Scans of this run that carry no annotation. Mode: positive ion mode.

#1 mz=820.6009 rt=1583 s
50-100%:
820.598
15-50%:
121.059	423.312	529.335	804.575	807.547
0-15%:
133.087	309.183	424.306	440.150	451.220	530.329	803.565	805.573

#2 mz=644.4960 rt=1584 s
50-100%:
459.278	644.490
15-50%:
460.284	631.440
0-15%:
133.083	305.242	315.152	627.459

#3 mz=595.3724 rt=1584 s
50-100%:
105.067
15-50%:
301.138	315.154
0-15%:
106.075	316.162	329.187

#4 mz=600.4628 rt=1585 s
50-100%:
415.249	600.468
15-50%:
105.068	149.018	293.172	416.260	583.443	598.449
0-15%:
133.086	277.207	291.229	301.146	309.201	315.162

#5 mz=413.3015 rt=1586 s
50-100%:
271.155	413.301
15-50%:
121.064	395.295	397.294
0-15%:
97.060	103.053	109.060	272.159	291.230	367.297	377.286	396.296	398.298

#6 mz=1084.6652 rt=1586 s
50-100%:
1084.651
15-50%:
105.067	133.084	329.188
0-15%:
106.072	109.095	295.162	327.181	328.178	330.196	373.218	576.213	671.361	1067.605

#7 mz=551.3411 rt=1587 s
50-100%:
105.068
0-15%:
103.054	106.073	329.190	531.389	549.322

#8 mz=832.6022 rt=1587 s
50-100%:
101.059	423.305	832.601
15-50%:
102.060	424.305
0-15%:
349.259	362.725	421.147	421.234	422.384	436.213	521.307	816.579	817.570

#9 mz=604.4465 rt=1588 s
50-100%:
587.414	604.438
15-50%:
291.234	315.157	447.254	588.424
0-15%:
277.210	305.241	335.261	349.272	399.241	415.248	511.362	589.421

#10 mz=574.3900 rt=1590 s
50-100%:
105.068	574.396
0-15%:
87.041	103.056	106.070	147.080	329.181	373.217	403.150	413.296	435.291	445.241	557.367	572.267

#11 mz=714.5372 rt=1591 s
50-100%:
714.532
15-50%:
301.137
0-15%:
115.070	349.250	355.319	373.330	389.310	413.292	414.316	523.465	524.475	697.523	698.524	712.548

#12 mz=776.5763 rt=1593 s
50-100%:
776.571
15-50%:
759.534
0-15%:
133.085	299.211	301.269	309.195	375.253	485.322	591.360	605.546	606.543	760.548	761.546	763.506

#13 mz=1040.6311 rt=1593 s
50-100%:
1040.628
15-50%:
105.069
0-15%:
103.051	131.075	133.087	251.132	253.155	327.165	329.187	330.184	373.217	631.411	1023.581	1024.597

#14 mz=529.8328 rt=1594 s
50-100%:
105.068
15-50%:
475.277
0-15%:
91.052	103.050	273.142	283.158	361.238	373.196	384.323	457.265	501.370	510.392	511.350	512.386

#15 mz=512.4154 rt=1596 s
50-100%:
327.201	355.318	437.300
15-50%:
328.207	356.317	391.298	393.315	438.313	510.550
0-15%:
283.184	301.134	394.318	495.401	510.295

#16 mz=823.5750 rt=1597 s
50-100%:
807.543	808.551	823.570
15-50%:
133.087	261.217	270.022	423.315	519.295	667.349	809.550
0-15%:
305.259	353.212	381.165	424.308

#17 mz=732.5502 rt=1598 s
50-100%:
732.546
15-50%:
715.519
0-15%:
133.089	301.267	309.198	355.217	389.319	397.242	441.265	539.407	627.467	716.523	717.533	719.489

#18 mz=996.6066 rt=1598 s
50-100%:
105.068	996.600
15-50%:
329.188
0-15%:
106.070	133.081	253.148	327.164	330.198	374.207	477.292	551.364	979.575	980.595	981.570

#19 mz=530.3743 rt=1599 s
50-100%:
105.068	511.372	530.368
15-50%:
273.139	383.329	384.312	501.377	512.369
0-15%:
277.215	291.156	401.214	475.275	502.382	513.352

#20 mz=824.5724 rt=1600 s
50-100%:
824.575
15-50%:
423.304	807.543	808.557
0-15%:
97.097	261.199	299.174	306.255	401.308	418.237	424.315	520.287	629.420	809.550

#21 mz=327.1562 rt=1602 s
50-100%:
327.156
15-50%:
92.051	96.051	103.049	105.088	121.080	144.045	185.108	251.067	267.119	284.085	310.019	312.076	325.178

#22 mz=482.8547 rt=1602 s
50-100%:
105.063	283.172	465.376	481.324
15-50%:
101.058	315.308	327.156	346.139	377.319	423.319	428.365	466.388	480.436	480.522

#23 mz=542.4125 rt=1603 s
50-100%:
524.407	525.398	542.412
15-50%:
101.060	289.205	291.227	292.048	397.357	398.326	399.315	425.348	514.406	529.377	540.394

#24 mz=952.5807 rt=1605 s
50-100%:
105.068
15-50%:
106.074	330.182
0-15%:
329.185	341.108	343.123	360.030	441.273	503.187	536.345	567.341	832.498	936.546	937.564

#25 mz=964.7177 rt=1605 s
50-100%:
964.708
15-50%:
117.090	415.301	693.463	829.506	831.462	949.754
0-15%:
105.088	279.137	373.232	407.288	582.384	585.270	948.711

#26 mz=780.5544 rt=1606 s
50-100%:
780.543
15-50%:
763.517
0-15%:
135.076	261.218	305.247	306.239	349.275	419.740	423.302	441.266	592.540	593.666	764.509	765.540

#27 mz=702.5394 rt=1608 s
50-100%:
683.490	685.499	686.515	700.505
15-50%:
273.237	283.260	293.205	309.188	343.130	353.215	405.305	413.331	423.311	684.504

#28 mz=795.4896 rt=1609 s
50-100%:
606.543	795.494
15-50%:
605.542	607.543
0-15%:
134.083	309.184	340.297	355.267	364.167	385.165	460.174	521.319	565.552	588.271

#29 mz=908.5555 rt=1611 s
50-100%:
105.065
15-50%:
106.078	109.025	311.186	329.189	330.105	334.232	388.273	477.263	893.524	894.567
0-15%:
253.164	313.281	387.275

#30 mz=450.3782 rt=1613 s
50-100%:
145.119
15-50%:
99.035	130.069	280.166	289.238	309.196	310.203	315.159	325.262	377.345	413.321	435.373
0-15%:
103.047	275.217

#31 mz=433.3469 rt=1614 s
50-100%:
414.317
15-50%:
92.045	93.047	96.036	105.080	121.091	263.114	307.292	323.231	365.290	394.291	415.322	431.213	431.306

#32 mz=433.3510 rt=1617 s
50-100%:
414.331	415.321
15-50%:
102.045	105.061	135.109	168.074	266.239	301.177	322.251	353.156	399.281	403.740	404.324	431.278

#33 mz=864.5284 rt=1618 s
50-100%:
105.069
15-50%:
133.088	848.507	849.521	864.525
0-15%:
103.045	106.066	109.105	329.187	330.200	521.312	640.378	743.413	744.463

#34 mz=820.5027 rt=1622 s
50-100%:
105.067	820.496
15-50%:
106.073	329.174	403.234	699.409	700.409	803.470	804.475
0-15%:
330.189	421.282	423.302	425.222	805.491

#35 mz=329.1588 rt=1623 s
50-100%:
106.994	107.086	109.093	270.023	280.230	292.224	312.032	312.235	313.212	327.328
15-50%:
270.197	275.230	277.224	300.239

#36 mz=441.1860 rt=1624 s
50-100%:
105.066	109.092	324.084	407.360
15-50%:
95.084	145.128	276.072	283.239	335.196	345.273	422.305	424.243	426.375	439.386

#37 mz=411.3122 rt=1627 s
50-100%:
107.081	271.150	353.273	397.282	409.292
15-50%:
94.070	112.085	129.063	147.122	291.293	295.169	299.087	315.299	378.304

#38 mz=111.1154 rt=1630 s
50-100%:
76.165

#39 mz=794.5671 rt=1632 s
50-100%:
605.550	606.551	794.556
15-50%:
607.557
0-15%:
109.096	291.233	292.239	336.265	608.560	701.483	702.493	777.538	778.541	779.533

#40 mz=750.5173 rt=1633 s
50-100%:
750.511
0-15%:
119.042	121.062	273.214	291.229	344.218	425.205	572.349	599.413	717.453	733.507	734.505	747.559	748.528

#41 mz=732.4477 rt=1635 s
50-100%:
105.069	611.357	732.446
15-50%:
507.296	612.359	715.422	716.418
0-15%:
103.049	329.188	477.273	508.297	509.305	613.355	717.446

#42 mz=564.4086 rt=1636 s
50-100%:
403.224	404.236	405.237	544.397	545.412
15-50%:
105.073	107.045	117.088	291.228	316.191	425.221	561.426	562.316	562.512

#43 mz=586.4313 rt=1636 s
50-100%:
117.087	291.221	347.041	349.245	584.338
15-50%:
124.078	133.079	301.137	345.225	373.147	410.313	425.289	445.289	449.265

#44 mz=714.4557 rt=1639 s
50-100%:
355.320	373.331
15-50%:
374.334	711.402	712.514
0-15%:
97.023	109.101	127.037	356.324	375.340	523.469

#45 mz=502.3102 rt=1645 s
50-100%:
133.100
15-50%:
91.050	105.068	109.062	149.094	337.201
0-15%:
104.062	111.082	123.078	127.071	134.100	319.192	485.292	486.288

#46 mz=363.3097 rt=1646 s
50-100%:
361.272
15-50%:
119.082
0-15%:
103.082	105.023	111.115	123.078	133.084	135.097	268.258	290.164	295.230	313.168	315.222	317.126

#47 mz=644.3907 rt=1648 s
50-100%:
105.068	419.241	523.306
15-50%:
315.180	420.239	507.266	524.307
0-15%:
106.072	329.177	341.268	508.279	627.421	628.377	631.432

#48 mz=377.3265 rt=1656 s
50-100%:
144.136	315.224	375.279
15-50%:
91.052	107.079	110.062	273.184	284.200	294.947	341.247	345.279	357.244	363.319	375.019

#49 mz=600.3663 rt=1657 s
50-100%:
105.068	297.240	375.216
15-50%:
271.154	329.171	376.213	479.277
0-15%:
103.060	106.071	121.059	275.262	306.094	377.223	480.278

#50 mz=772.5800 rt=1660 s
50-100%:
772.576
0-15%:
256.230	278.908	292.239	320.745	321.235	331.238	424.321	476.351	603.566	755.559	756.533	757.560	765.799

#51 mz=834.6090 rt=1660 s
50-100%:
423.298	834.613
15-50%:
635.383	636.380
0-15%:
105.069	284.692	309.195	351.251	362.299	406.837	424.300	477.313	520.301	637.395

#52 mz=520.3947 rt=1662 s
50-100%:
117.089	270.072	288.092	518.462
15-50%:
59.037	289.101	291.226	300.076	330.133	349.302	384.335	483.366	503.442	517.451

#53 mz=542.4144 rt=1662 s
50-100%:
117.090	291.210	292.052	539.589	540.410
15-50%:
109.062	292.210	310.056	323.226	349.259	407.311	426.105	429.266	540.601

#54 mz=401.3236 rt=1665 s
50-100%:
277.216	295.225
15-50%:
121.099	365.304	399.305
0-15%:
91.053	93.070	95.078	105.067	113.092	278.219	281.209	296.227	366.310

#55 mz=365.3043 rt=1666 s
50-100%:
363.280
15-50%:
111.060	115.064	259.083	259.204	283.285	284.292	295.205	296.227	309.044	310.075	311.253	319.133	351.286

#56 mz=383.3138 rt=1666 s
50-100%:
103.049	119.084	121.064	273.027	291.235	292.236	295.228
15-50%:
95.081	117.068	123.115	251.046	349.335	366.301	367.302

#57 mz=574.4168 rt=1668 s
50-100%:
291.232	335.254	355.206	403.228	557.403
15-50%:
121.063	269.170	273.220	292.235	413.283	423.320	481.353	529.374	558.401

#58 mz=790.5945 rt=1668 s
50-100%:
429.256	605.550	790.587
15-50%:
423.298	591.351
0-15%:
111.058	424.303	430.272	431.261	592.357	593.347	606.549	614.394	727.407

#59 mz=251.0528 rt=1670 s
50-100%:
251.051
15-50%:
113.005	128.054	138.981	152.057	153.072
0-15%:
44.952	95.049	101.010	114.050	115.963

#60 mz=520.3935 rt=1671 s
50-100%:
117.090	270.074	288.089	291.214	349.260
15-50%:
105.071	115.072	309.219	350.257	407.291	425.324	446.138	465.349	518.402

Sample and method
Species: Bacteria (unidentified marine isolate)
Mass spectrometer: micrOTOF-Q II
Medium: A1 liquid medium
Insecticidal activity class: C
Method: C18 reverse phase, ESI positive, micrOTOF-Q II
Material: bacterial culture extract
Extract: ethyl acetate
Study: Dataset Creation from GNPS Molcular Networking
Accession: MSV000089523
